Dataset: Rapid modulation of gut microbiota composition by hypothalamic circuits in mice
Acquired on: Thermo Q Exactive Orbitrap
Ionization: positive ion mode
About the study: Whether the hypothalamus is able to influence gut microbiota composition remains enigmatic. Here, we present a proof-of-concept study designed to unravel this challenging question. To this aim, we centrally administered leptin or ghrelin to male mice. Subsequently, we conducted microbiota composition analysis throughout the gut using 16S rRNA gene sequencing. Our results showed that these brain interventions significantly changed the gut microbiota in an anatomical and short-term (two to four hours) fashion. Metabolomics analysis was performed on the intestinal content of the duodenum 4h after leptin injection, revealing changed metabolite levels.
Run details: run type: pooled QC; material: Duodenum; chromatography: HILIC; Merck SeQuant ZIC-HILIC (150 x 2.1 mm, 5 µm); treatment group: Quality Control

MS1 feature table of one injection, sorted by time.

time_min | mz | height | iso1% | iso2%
1.86 | 390.169 | 1.1e5 | - | -
1.86 | 500.306 | 1.0e5 | - | -
1.86 | 102.055 | 9.2e4 | - | -
1.86 | 214.107 | 8.8e4 | - | -
1.86 | 356.217 | 7.9e4 | - | -
1.86 | 287.160 | 7.8e4 | - | -
1.86 | 95.063 | 5.3e4 | - | -
1.86 | 142.086 | 4.1e4 | - | -
1.86 | 251.185 | 3.3e4 | - | -
1.86 | 209.138 | 2.9e4 | - | -
1.91 | 90.055 | 1.3e6 | - | -
1.91 | 190.089 | 6.4e5 | - | -
1.91 | 403.200 | 5.5e5 | - | -
1.91 | 360.195 | 5.1e5 | - | -
1.91 | 376.223 | 4.3e5 | - | -
1.91 | 316.186 | 4.2e5 | 13 | -
1.91 | 208.064 | 2.8e5 | - | -
1.91 | 176.037 | 2.6e5 | - | -
1.91 | 130.061 | 2.6e5 | - | -
1.91 | 358.196 | 2.0e5 | - | -
1.91 | 453.307 | 1.7e5 | - | -
1.91 | 154.062 | 1.7e5 | - | -
1.91 | 360.212 | 1.7e5 | - | -
1.91 | 277.121 | 1.6e5 | - | -
1.91 | 234.185 | 1.5e5 | - | -
1.91 | 141.113 | 1.4e5 | - | -
1.91 | 290.142 | 1.3e5 | - | -
1.91 | 185.092 | 1.1e5 | - | -
1.91 | 459.281 | 9.2e4 | - | -
1.91 | 161.092 | 8.6e4 | - | -
1.91 | 444.222 | 8.1e4 | - | -
1.91 | 433.211 | 7.8e4 | - | -
1.91 | 224.076 | 6.2e4 | - | -
1.91 | 463.221 | 5.7e4 | - | -
1.91 | 155.081 | 5.0e4 | - | -
1.91 | 132.077 | 4.9e4 | - | -
1.91 | 419.195 | 4.5e4 | - | -
1.91 | 126.066 | 4.2e4 | - | -
1.91 | 142.123 | 4.0e4 | - | -
1.97 | 300.191 | 1.4e6 | 13 | -
1.97 | 314.207 | 1.1e6 | - | -
1.97 | 156.102 | 9.8e5 | 19 | -
1.97 | 286.176 | 5.7e5 | - | -
1.97 | 176.074 | 2.4e5 | - | -
1.97 | 277.154 | 2.0e5 | - | -
1.97 | 476.306 | 1.6e5 | - | -
1.97 | 501.335 | 1.4e5 | - | -
1.97 | 413.239 | 1.4e5 | - | -
1.97 | 177.164 | 1.3e5 | - | -
1.97 | 195.174 | 1.2e5 | - | -
1.97 | 486.289 | 8.6e4 | - | -
2.02 | 844.686 | 9.2e5 | 56 | 21
2.02 | 417.234 | 4.1e5 | - | -
2.02 | 344.218 | 3.3e5 | - | -
2.02 | 123.085 | 3.0e5 | - | -
2.02 | 173.128 | 2.4e5 | - | -
2.02 | 504.248 | 1.2e5 | - | -
2.02 | 172.097 | 1.2e5 | - | -
2.02 | 526.269 | 8.2e4 | - | -
2.02 | 166.123 | 7.9e4 | - | -
2.02 | 555.349 | 7.5e4 | - | -
2.02 | 182.117 | 5.0e4 | - | -
2.08 | 249.090 | 1.2e6 | - | -
2.08 | 444.245 | 8.4e5 | 25 | -
2.08 | 425.239 | 6.6e5 | 24 | -
2.08 | 669.414 | 5.5e5 | 39 | -
2.08 | 497.358 | 5.2e5 | - | -
2.08 | 298.096 | 4.5e5 | - | -
2.08 | 334.143 | 2.7e5 | - | -
2.08 | 185.128 | 2.7e5 | - | -
2.08 | 472.222 | 2.6e5 | 24 | -
2.08 | 480.331 | 2.6e5 | 32 | -
2.08 | 332.163 | 2.5e5 | - | -
2.08 | 155.118 | 1.9e5 | - | -
2.08 | 568.457 | 1.8e5 | - | -
2.08 | 213.123 | 1.6e5 | - | -
2.08 | 342.202 | 1.6e5 | - | -
2.08 | 399.223 | 1.5e5 | - | -
2.08 | 141.004 | 1.5e5 | - | -
2.08 | 816.655 | 1.4e5 | - | -
2.08 | 466.316 | 1.3e5 | - | -
2.08 | 170.081 | 1.2e5 | - | -
2.08 | 320.160 | 9.3e4 | - | -
2.08 | 832.686 | 7.8e4 | 65 | -
2.08 | 510.328 | 6.9e4 | - | -
2.08 | 168.102 | 6.9e4 | - | -
2.13 | 183.113 | 5.3e5 | - | -
2.13 | 551.285 | 4.9e5 | - | -
2.13 | 884.542 | 4.1e5 | 51 | 25
2.13 | 461.271 | 3.8e5 | - | -
2.13 | 164.074 | 3.7e5 | - | -
2.13 | 818.670 | 2.4e5 | 44 | -
2.13 | 790.639 | 2.1e5 | 39 | -
2.13 | 540.425 | 2.0e5 | 28 | -
2.13 | 441.270 | 1.3e5 | - | -
2.13 | 595.380 | 1.2e5 | - | -
2.19 | 408.292 | 7.3e5 | 30 | -
2.19 | 291.100 | 7.0e5 | - | -
2.19 | 139.112 | 1.7e5 | - | -
2.19 | 762.608 | 1.6e5 | - | -
